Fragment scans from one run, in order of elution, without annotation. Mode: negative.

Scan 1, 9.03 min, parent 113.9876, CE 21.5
'59.0487' '2' / '68.9942' '100'
'69.9976' '81' / '97.9298' '40'
'113.9874' '16'

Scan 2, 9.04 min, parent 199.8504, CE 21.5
'99.9242' '11' / '155.8917' '1'
'156.8937' '1' / '199.8501' '100'

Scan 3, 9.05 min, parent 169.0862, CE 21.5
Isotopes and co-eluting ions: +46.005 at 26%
'71.0485' '12' / '74.8910' '5'
'97.0644' '9' / '125.0598' '11'
'125.0959' '100' / '136.8383' '5'
'138.8315' '5' / '169.0856' '43'

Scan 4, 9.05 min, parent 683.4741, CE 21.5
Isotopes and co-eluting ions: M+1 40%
'54.9133' '3' / '71.0616' '12'
'71.0655' '6' / '75.9433' '5'
'125.0962' '3' / '187.0965' '6'
'209.9812' '3' / '243.1233' '3'
'431.2268' '6' / '445.2450' '5'
'513.3790' '9' / '683.4742' '100'

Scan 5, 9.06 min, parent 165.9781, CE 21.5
'165.8377' '2' / '165.9781' '100'
'166.0124' '1' / '166.0500' '5'

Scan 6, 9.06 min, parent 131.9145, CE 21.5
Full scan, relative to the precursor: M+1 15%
'99.9243' '5' / '100.9321' '6'
'115.9194' '100'

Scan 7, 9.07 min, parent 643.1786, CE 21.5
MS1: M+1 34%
'65.0880' '5' / '100.9320' '17'
'115.9194' '50' / '140.8294' '6'
'158.9743' '100' / '263.0708' '6'
'294.9442' '6' / '306.0500' '5'
'316.3625' '5' / '588.5817' '6'

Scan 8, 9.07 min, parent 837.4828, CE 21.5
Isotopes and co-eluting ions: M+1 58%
'70.6851' '5' / '70.6893' '14'
'90.5541' '3' / '93.0560' '6'
'94.5377' '2' / '111.1745' '2'
'386.6019' '3' / '594.7145' '3'
'837.4814' '100'

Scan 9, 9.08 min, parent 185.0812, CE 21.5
'60.9403' '10' / '68.8942' '9'
'70.0462' '100' / '125.0958' '19'
'140.8988' '55' / '141.0910' '80'
'156.8937' '95' / '179.1586' '10'
'185.0810' '64'

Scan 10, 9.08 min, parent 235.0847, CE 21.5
'90.9320' '60' / '102.9322' '24'
'128.9842' '45' / '145.0156' '100'
'146.9584' '75' / '173.0109' '44'
'199.8506' '45'

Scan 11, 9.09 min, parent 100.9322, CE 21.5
'83.9293' '1' / '100.9322' '100'

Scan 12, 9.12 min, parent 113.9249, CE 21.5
'53.0076' '1' / '57.0332' '1'
'59.0484' '1' / '68.9942' '26'
'69.9976' '23' / '97.9298' '11'
'102.8576' '1' / '113.9249' '100'

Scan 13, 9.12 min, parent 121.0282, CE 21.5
'94.0285' '4' / '118.8366' '2'
'121.0282' '100'

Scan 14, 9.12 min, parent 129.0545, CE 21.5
'70.0713' '100' / '84.9376' '15'
'84.9838' '12' / '85.0279' '25'
'99.9245' '72' / '100.9247' '10'
'129.0543' '30'

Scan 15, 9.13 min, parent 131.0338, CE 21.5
'85.0646' '5' / '87.0439' '17'
'98.9380' '4' / '99.9244' '29'
'113.9249' '100' / '131.0336' '7'

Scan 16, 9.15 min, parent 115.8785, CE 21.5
'99.9243' '100'

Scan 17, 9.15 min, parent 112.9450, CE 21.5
'68.9943' '100'

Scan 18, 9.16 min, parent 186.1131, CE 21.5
'53.9176' '3' / '89.0875' '4'
'97.9795' '4' / '115.9191' '4'
'125.0960' '68' / '139.8886' '4'
'142.8967' '10' / '158.8922' '25'
'186.1127' '100'

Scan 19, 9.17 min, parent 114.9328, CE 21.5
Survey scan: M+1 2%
'68.9942' '13' / '97.9300' '9'
'99.9243' '77' / '114.9327' '100'

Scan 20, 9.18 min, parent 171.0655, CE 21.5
'52.0222' '11' / '53.0765' '12'
'99.0810' '14' / '109.0643' '14'
'127.0751' '100' / '171.0655' '47'

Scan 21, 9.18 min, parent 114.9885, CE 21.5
'68.9942' '12' / '97.9300' '10'
'99.9244' '100'

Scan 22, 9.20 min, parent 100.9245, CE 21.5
'70.0631' '8' / '100.9247' '100'

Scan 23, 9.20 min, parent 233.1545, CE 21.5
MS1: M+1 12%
'50.0111' '1' / '64.0182' '1'
'83.0486' '1' / '188.9416' '1'
'233.1542' '100'

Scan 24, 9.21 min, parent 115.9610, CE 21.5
'70.9519' '11' / '97.9298' '5'
'99.9243' '100'

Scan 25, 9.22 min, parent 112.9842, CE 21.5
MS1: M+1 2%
'68.9943' '100' / '112.9843' '11'

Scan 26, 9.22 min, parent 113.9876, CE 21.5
'68.9943' '100' / '69.9976' '89'
'97.9298' '47' / '113.9877' '15'

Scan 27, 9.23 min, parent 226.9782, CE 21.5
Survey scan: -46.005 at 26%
'68.9382' '29' / '68.9425' '41'
'68.9941' '11' / '91.0707' '3'
'99.9242' '3' / '112.9842' '100'
'115.9192' '4' / '158.9745' '5'
'182.8684' '3'

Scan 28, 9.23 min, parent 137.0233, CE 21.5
'56.0342' '9' / '93.0332' '100'
'108.0199' '17' / '137.0231' '95'

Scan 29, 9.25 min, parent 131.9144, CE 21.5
'99.9243' '7' / '100.9322' '6'
'115.9194' '100'

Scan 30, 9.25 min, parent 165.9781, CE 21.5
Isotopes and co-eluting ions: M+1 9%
'135.0015' '2' / '165.9781' '100'

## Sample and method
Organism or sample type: Solanum lycopersicum
Acquired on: Thermo Q Exactive Plus Orbitrap
Run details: strain: Moneymaker; extract: isopropanol/chloroform/methanol lipid extraction; treatment: control (no waterlogging); method: C30 reversed phase, negative mode; material: roots; chromatography: Reversed phase; Thermo Accucore C30 (150 x 2.1mm,2.6um)
Data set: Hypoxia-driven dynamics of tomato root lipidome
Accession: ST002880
